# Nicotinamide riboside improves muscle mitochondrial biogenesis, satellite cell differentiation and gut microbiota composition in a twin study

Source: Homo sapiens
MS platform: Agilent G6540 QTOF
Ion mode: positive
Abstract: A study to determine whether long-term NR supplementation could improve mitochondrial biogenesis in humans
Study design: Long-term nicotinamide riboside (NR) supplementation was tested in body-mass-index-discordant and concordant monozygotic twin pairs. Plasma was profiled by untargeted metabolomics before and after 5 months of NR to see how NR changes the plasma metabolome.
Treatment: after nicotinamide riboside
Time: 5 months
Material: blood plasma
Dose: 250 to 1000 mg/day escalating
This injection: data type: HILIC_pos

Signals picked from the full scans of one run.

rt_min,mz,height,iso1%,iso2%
5.60,128.018,1.2e3,-,-
5.60,382.379,1.0e3,-,-
5.60,714.006,7.2e2,-,-
5.60,122.055,5.5e2,-,-
5.60,422.012,5.3e2,-,-
5.60,571.459,5.0e2,-,-
5.60,244.190,4.6e2,-,-
5.60,735.983,4.1e2,-,-
5.61,295.000,1.6e3,-,-
5.61,212.104,1.4e3,-,-
5.61,860.999,1.1e3,-,-
5.61,463.978,8.8e2,-,-
5.62,316.981,2.0e3,-,-
5.62,416.213,8.8e2,-,-
5.62,239.149,8.6e2,-,-
5.62,308.294,5.4e2,-,-
5.62,185.959,4.7e2,-,-
5.62,305.960,3.9e2,-,-
5.63,339.156,1.1e3,-,-
5.63,89.060,3.7e2,-,-
5.64,150.112,7.9e2,-,-
5.64,193.140,6.1e2,-,-
5.64,80.947,5.4e2,-,-
5.64,123.057,5.1e2,-,-
5.64,272.233,3.9e2,-,-
5.65,173.079,1.5e3,-,-
5.65,230.095,7.2e2,-,-
5.65,428.383,4.1e2,-,-
5.66,140.068,1.0e3,-,-
5.66,163.116,7.1e2,-,-
5.66,125.032,5.0e2,-,-
5.67,90.976,1.8e3,-,-
5.67,158.964,1.7e3,-,-
5.67,362.925,1.5e3,-,-
5.67,413.265,1.4e3,-,-
5.67,294.937,1.2e3,-,-
5.67,216.921,9.3e2,-,-
5.67,414.268,6.9e2,-,-
5.67,372.186,6.8e2,-,-
5.67,217.155,4.8e2,-,-
5.67,685.429,4.5e2,-,-
5.68,144.063,1.8e3,-,-
5.68,199.129,1.6e3,-,-
5.68,203.054,1.1e3,-,-
5.68,105.042,1.1e3,-,-
5.68,250.177,1.0e3,-,-
5.68,133.982,5.5e2,-,-
5.68,217.105,5.2e2,-,-
5.68,450.318,5.2e2,-,-
5.68,322.283,4.2e2,-,-
5.68,407.334,4.1e2,-,-
5.69,189.122,1.7e3,-,-
5.69,203.101,8.8e2,-,-
5.69,160.097,5.7e2,-,-
5.69,336.311,5.6e2,-,-
5.69,339.036,5.4e2,-,-
5.69,277.090,5.2e2,-,-
5.70,129.066,1.4e3,-,-
5.70,56.049,1.3e3,-,-
5.70,227.174,7.0e2,-,-
5.70,196.123,6.6e2,-,-
5.70,501.198,6.4e2,-,-
5.70,134.966,6.2e2,-,-
5.70,237.230,4.7e2,-,-
5.71,187.056,4.7e2,-,-
5.71,141.102,4.2e2,-,-
5.71,197.129,4.2e2,-,-
5.72,439.382,7.3e2,-,-
5.72,59.060,6.9e2,-,-
5.72,383.400,6.9e2,-,-
5.72,257.224,4.6e2,-,-
5.72,196.126,4.5e2,-,-
5.73,784.528,7.6e2,-,-
5.73,351.328,4.8e2,-,-
5.73,276.196,4.6e2,-,-
5.73,436.338,4.1e2,-,-
5.74,130.159,2.1e3,-,-
5.74,339.343,1.3e3,-,-
5.74,483.410,6.5e2,-,-
5.74,185.092,4.3e2,-,-
5.74,123.055,4.3e2,-,-
5.75,483.406,7.2e2,-,-
5.75,149.023,4.7e2,-,-
5.76,148.097,5.9e2,-,-
5.76,325.201,4.6e2,-,-
5.76,111.091,4.4e2,-,-
5.77,644.492,4.5e2,-,-
5.77,309.227,4.0e2,-,-
5.78,307.111,1.2e3,-,-
5.78,114.065,1.2e3,-,-
5.78,176.041,1.2e3,-,-
5.78,584.472,6.9e2,-,-
5.78,276.194,6.1e2,-,-
5.78,316.321,5.2e2,-,-
5.79,159.113,1.1e3,-,-
5.80,468.389,1.3e3,-,-
5.80,317.058,7.4e2,-,-
5.80,377.326,6.8e2,-,-
5.81,125.107,1.6e3,-,-
5.81,322.285,5.2e2,-,-
5.82,538.536,3.8e2,-,-
5.83,180.087,1.3e3,-,-
5.83,203.103,7.1e2,-,-
5.83,226.179,6.0e2,-,-
5.83,272.233,5.3e2,-,-
5.83,152.099,4.4e2,-,-
5.84,64.016,1.8e3,-,-
5.84,427.388,1.2e3,-,-
5.84,428.334,6.4e2,-,-
5.84,138.058,6.2e2,-,-
5.84,181.133,5.1e2,-,-
5.84,256.175,5.0e2,-,-
5.84,114.091,4.9e2,-,-
5.84,239.104,4.3e2,-,-
5.84,396.359,4.3e2,-,-
5.85,86.060,1.8e3,-,-
5.85,189.086,1.0e3,-,-
5.85,114.055,7.3e2,-,-
5.85,210.160,6.2e2,-,-
5.85,428.384,5.8e2,-,-
5.85,266.221,4.9e2,-,-
5.85,169.062,4.8e2,-,-
5.85,111.055,4.8e2,-,-
5.85,378.324,4.5e2,-,-
5.85,557.444,4.2e2,-,-
5.85,165.111,4.1e2,-,-
5.87,157.170,1.7e3,-,-
5.87,110.027,1.2e3,-,-
5.87,211.106,1.1e3,-,-
5.87,223.154,7.2e2,-,-
5.87,237.170,6.5e2,-,-
5.87,244.191,6.1e2,-,-
5.87,184.143,5.1e2,-,-
5.87,149.022,4.7e2,-,-
5.87,167.013,4.2e2,-,-
5.87,128.082,4.0e2,-,-
5.88,143.118,9.4e2,-,-
5.88,158.964,6.7e2,-,-
5.88,435.321,6.0e2,-,-
5.88,243.285,4.6e2,-,-
5.89,276.197,7.7e2,-,-
5.89,312.325,6.2e2,-,-
5.91,288.290,1.4e3,27,-
5.91,239.150,8.5e2,-,-
5.91,791.512,6.7e2,-,-
5.91,140.043,6.4e2,-,-
5.91,76.039,5.0e2,-,-
5.92,364.341,9.7e2,-,-
5.92,90.935,5.5e2,-,-
5.92,628.498,5.0e2,-,-
5.92,381.342,4.8e2,-,-
5.92,143.154,4.3e2,-,-
5.92,469.392,4.2e2,-,-
5.93,132.101,1.8e3,-,-
5.93,452.394,1.3e3,-,-
5.93,266.223,5.9e2,-,-
5.93,513.415,4.6e2,-,-
5.93,229.119,3.8e2,-,-
5.94,317.055,7.2e2,-,-
5.94,226.160,6.8e2,-,-
5.94,311.315,6.6e2,-,-
5.94,116.070,5.6e2,-,-
5.94,158.155,4.8e2,-,-
5.95,189.084,6.2e2,-,-
5.95,174.126,4.2e2,-,-
5.96,149.023,4.0e2,-,-
5.97,330.239,5.4e2,-,-
5.97,208.134,4.1e2,-,-
5.98,147.076,1.3e3,-,-
5.98,251.185,5.6e2,-,-
5.98,428.384,5.3e2,-,-
5.98,416.146,4.9e2,-,-
5.98,538.540,3.7e2,-,-
5.99,164.030,2.1e3,-,-
5.99,56.049,1.9e3,-,-
5.99,198.160,1.2e3,-,-
5.99,176.103,9.5e2,-,-
5.99,227.175,7.9e2,-,-
5.99,244.194,7.3e2,-,-
5.99,497.422,5.0e2,-,-
5.99,59.060,4.2e2,-,-
6.00,171.077,1.6e3,-,-
6.00,216.969,4.7e2,-,-
6.00,453.399,4.6e2,-,-
6.00,316.324,4.3e2,-,-
6.01,350.325,9.7e2,-,-
6.01,89.060,4.9e2,-,-
6.01,152.118,4.7e2,-,-
6.01,325.205,3.8e2,-,-
6.02,336.322,5.7e2,-,-
6.02,156.113,4.8e2,-,-
6.03,197.090,1.5e3,-,-
6.03,189.124,6.5e2,-,-
6.03,413.267,5.1e2,-,-
6.03,157.132,4.5e2,-,-
6.04,203.113,1.4e3,-,-
6.04,380.337,1.1e3,-,-
6.04,439.378,4.8e2,-,-
6.04,171.150,4.4e2,-,-
6.05,244.190,6.4e2,-,-
